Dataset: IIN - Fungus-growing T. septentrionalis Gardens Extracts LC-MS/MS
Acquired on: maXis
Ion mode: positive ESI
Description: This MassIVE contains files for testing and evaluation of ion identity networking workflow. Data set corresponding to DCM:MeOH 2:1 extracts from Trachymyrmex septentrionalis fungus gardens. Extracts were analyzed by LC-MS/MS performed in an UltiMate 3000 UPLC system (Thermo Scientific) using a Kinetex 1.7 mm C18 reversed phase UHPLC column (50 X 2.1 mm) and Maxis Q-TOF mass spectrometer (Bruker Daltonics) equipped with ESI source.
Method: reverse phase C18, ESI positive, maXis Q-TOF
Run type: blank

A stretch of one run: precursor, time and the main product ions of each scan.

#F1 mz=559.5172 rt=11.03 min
132.987:16 135.004:19 148.952:13 158.965:15 172.982:12 186.880:18 189.009:14 190.966:16 312.983:13 336.994:15 342.060:13 423.008:15 518.995:13 559.513:100

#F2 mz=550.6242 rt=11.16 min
158.965:15 176.041:17 177.052:14 219.001:15 222.975:15 231.100:15 245.113:14 311.035:17 390.988:15 416.897:16 417.123:13 417.733:13 462.959:20 550.627:100

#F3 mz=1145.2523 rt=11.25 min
467.098:29 468.107:15 507.107:20 541.123:100 542.121:55 581.109:28 582.110:15 615.142:33 616.134:19 1077.261:44 1078.265:44 1079.254:61 1080.302:20 1081.285:19

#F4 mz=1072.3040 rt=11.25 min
285.009:17 297.073:14 299.062:13 355.071:100 356.073:35 357.066:15 359.025:37 371.102:53 372.104:17 373.093:21 374.090:19 429.093:40 445.116:12 503.101:15

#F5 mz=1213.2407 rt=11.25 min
177.046:13 216.916:17 268.050:13 373.238:14 395.147:14 468.989:14 541.116:42 604.936:15 644.502:14 1077.251:100 1078.269:63 1079.251:46 1080.251:54 1081.233:21

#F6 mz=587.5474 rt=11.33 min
129.002:15 129.987:15 176.064:17 176.968:15 216.922:17 282.982:15 286.994:15 339.154:13 341.213:12 371.170:17 444.991:12 519.244:14 546.963:12 587.544:100

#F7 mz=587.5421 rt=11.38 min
156.995:13 173.103:16 177.049:10 250.113:14 251.006:11 298.008:11 309.166:13 316.151:14 340.061:12 354.970:12 454.207:16 508.946:12 541.291:12 587.550:100

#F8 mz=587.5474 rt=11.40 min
133.961:12 187.033:5 205.049:5 243.903:5 270.966:8 291.115:6 315.181:6 348.992:7 360.180:8 381.185:6 382.948:6 389.145:6 508.980:5 587.539:100

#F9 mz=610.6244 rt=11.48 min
129.986:12 133.968:14 158.969:15 226.963:14 281.268:14 281.290:17 282.285:40 284.288:28 298.975:12 299.313:54 309.324:55 310.308:100 327.340:19 565.575:14

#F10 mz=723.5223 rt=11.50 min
156.991:7 205.140:11 226.954:14 283.035:9 340.946:7 383.015:7 414.939:7 519.069:9 587.489:17 587.550:100 588.555:21 589.555:8 640.340:8 685.006:11

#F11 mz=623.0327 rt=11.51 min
127.057:37 134.999:48 266.990:43 269.084:37 272.972:37 310.973:38 329.957:55 349.963:41 455.980:96 477.979:47 478.982:54 540.009:40 621.376:39 623.026:100

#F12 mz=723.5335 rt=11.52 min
156.972:22 158.950:13 216.914:17 226.953:18 350.991:13 376.190:20 380.994:14 481.008:13 534.947:13 567.198:14 587.549:100 588.544:54 685.427:15 721.453:23
